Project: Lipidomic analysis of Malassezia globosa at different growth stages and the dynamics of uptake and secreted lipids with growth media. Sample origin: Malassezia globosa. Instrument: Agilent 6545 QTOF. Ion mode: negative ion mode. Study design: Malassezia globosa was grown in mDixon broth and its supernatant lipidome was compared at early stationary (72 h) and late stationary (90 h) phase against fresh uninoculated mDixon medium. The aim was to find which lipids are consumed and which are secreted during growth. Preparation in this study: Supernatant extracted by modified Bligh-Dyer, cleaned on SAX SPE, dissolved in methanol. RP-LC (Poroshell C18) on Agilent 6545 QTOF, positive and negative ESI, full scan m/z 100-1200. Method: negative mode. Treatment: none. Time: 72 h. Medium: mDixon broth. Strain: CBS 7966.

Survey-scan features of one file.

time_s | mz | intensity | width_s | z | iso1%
1461 | 572.312 | 9.3e2 | 8 | - | -
1461 | 501.306 | 8.8e2 | 5 | - | -
1461 | 504.301 | 1.3e3 | 2 | - | -
1461 | 530.323 | 1.0e3 | 11 | - | -
1462 | 294.182 | 1.2e3 | 21 | - | -
1462 | 142.925 | 1.1e3 | 6 | - | -
1462 | 573.308 | 8.6e2 | 4 | - | -
1462 | 1054.890 | 1.4e3 | 4 | - | -
1462 | 490.310 | 1.0e3 | 3 | - | -
1462 | 1954.984 | 8.6e2 | 19 | - | -
1463 | 486.369 | 9.6e2 | 5 | - | -
1463 | 1755.409 | 8.6e2 | 14 | - | -
1463 | 1752.411 | 1.7e3 | 33 | 1 | 75
1463 | 443.319 | 1.1e3 | 2 | - | -
1463 | 383.318 | 1.1e3 | 2 | - | -
1464 | 203.016 | 1.1e3 | 21 | - | -
1464 | 713.578 | 1.2e3 | 18 | - | -
1464 | 272.985 | 1.1e3 | 7 | - | -
1464 | 230.050 | 1.0e3 | 6 | - | -
1464 | 701.585 | 9.4e2 | 24 | - | -
1464 | 146.991 | 9.2e2 | 5 | - | -
1464 | 164.005 | 8.3e2 | 4 | - | -
1464 | 201.055 | 1.9e3 | 3 | - | -
1464 | 117.000 | 1.5e3 | 4 | - | -
1464 | 274.060 | 1.4e3 | 5 | - | -
1464 | 390.104 | 8.4e2 | 6 | - | -
1465 | 289.108 | 1.8e3 | 4 | - | -
1465 | 146.012 | 1.6e3 | 3 | - | -
1465 | 231.047 | 1.1e3 | 4 | - | -
1465 | 403.106 | 1.1e3 | 4 | - | -
1465 | 288.112 | 9.1e2 | 3 | - | -
1465 | 545.457 | 8.3e2 | 6 | - | -
1465 | 200.059 | 1.7e3 | 4 | - | -
1465 | 216.054 | 1.5e3 | 3 | - | -
1465 | 129.054 | 1.2e3 | 5 | - | -
1465 | 246.065 | 9.5e2 | 6 | - | -
1465 | 218.994 | 9.3e2 | 4 | - | -
1465 | 303.055 | 1.6e3 | 4 | - | -
1465 | 374.110 | 1.6e3 | 3 | - | -
1465 | 404.103 | 1.5e3 | 4 | - | -
1465 | 304.107 | 1.2e3 | 4 | - | -
1465 | 260.008 | 1.1e3 | 5 | - | -
1465 | 299.202 | 8.7e2 | 19 | - | -
1465 | 373.045 | 8.6e2 | 4 | - | -
1465 | 543.300 | 8.3e2 | 7 | - | -
1466 | 242.176 | 1.8e3 | 3 | - | -
1466 | 203.000 | 1.7e3 | 5 | - | -
1466 | 305.104 | 1.6e3 | 4 | - | -
1466 | 317.107 | 1.5e3 | 2 | - | -
1466 | 247.061 | 1.2e3 | 4 | - | -
1466 | 220.053 | 1.1e3 | 6 | - | -
1466 | 685.592 | 1.1e3 | 6 | - | -
1466 | 111.010 | 9.1e2 | 4 | - | -
1466 | 405.098 | 1.5e3 | 4 | - | -
1466 | 375.107 | 1.2e3 | 4 | - | -
1466 | 299.259 | 9.4e2 | 6 | - | -
1466 | 755.530 | 8.7e2 | 7 | - | -
1467 | 186.007 | 1.6e3 | 6 | - | -
1467 | 1603.373 | 1.4e3 | 33 | - | -
1467 | 490.327 | 8.5e2 | 2 | - | -
1467 | 1676.394 | 1.3e3 | 19 | - | -
1467 | 136.862 | 1.0e3 | 9 | - | -
1467 | 1749.411 | 9.2e2 | 11 | - | -
1467 | 529.317 | 8.8e2 | 5 | - | -
1468 | 421.227 | 9.0e2 | 5 | - | -
1468 | 1455.337 | 8.9e2 | 13 | - | -
1468 | 557.352 | 8.4e2 | 6 | - | -
1468 | 412.312 | 1.7e3 | 2 | - | -
1468 | 567.381 | 1.6e3 | 19 | - | -
1468 | 1679.391 | 1.3e3 | 32 | - | -
1468 | 444.321 | 1.7e3 | 7 | - | -
1468 | 189.022 | 1.4e3 | 4 | - | -
1468 | 1828.428 | 1.2e3 | 24 | - | -
1468 | 1605.372 | 1.1e3 | 20 | - | -
1468 | 1675.392 | 8.7e2 | 20 | - | -
1469 | 1530.354 | 1.1e3 | 11 | - | -
1469 | 1528.355 | 9.2e2 | 32 | - | -
1469 | 448.316 | 8.7e2 | 8 | - | -
1469 | 315.078 | 1.7e3 | 3 | - | -
1469 | 531.319 | 1.1e3 | 7 | - | -
1469 | 431.034 | 9.9e2 | 4 | - | -
1469 | 1680.388 | 8.5e2 | 15 | - | -
1469 | 299.045 | 1.5e3 | 7 | - | -
1469 | 142.925 | 8.9e2 | 21 | - | -
1470 | 503.320 | 1.2e3 | 5 | 1 | 44
1470 | 1754.416 | 9.8e2 | 3 | - | -
1470 | 490.320 | 9.7e2 | 7 | - | -
1470 | 223.044 | 9.0e2 | 9 | - | -
1470 | 158.976 | 8.8e2 | 5 | - | -
1471 | 755.625 | 1.3e3 | 7 | 1 | 58
1471 | 502.365 | 1.2e3 | 5 | - | -
1471 | 202.019 | 9.1e2 | 15 | - | -
1471 | 559.313 | 8.6e2 | 5 | - | -
1471 | 1678.391 | 1.9e3 | 13 | - | -
1471 | 313.218 | 1.6e3 | 4 | - | -
1471 | 1529.354 | 1.1e3 | 15 | - | -
1471 | 1749.411 | 1.0e3 | 15 | 1 | 142
1471 | 297.153 | 8.6e2 | 11 | - | -
1471 | 429.304 | 1.8e3 | 7 | 1 | 47
1471 | 414.327 | 1.2e3 | 7 | - | -
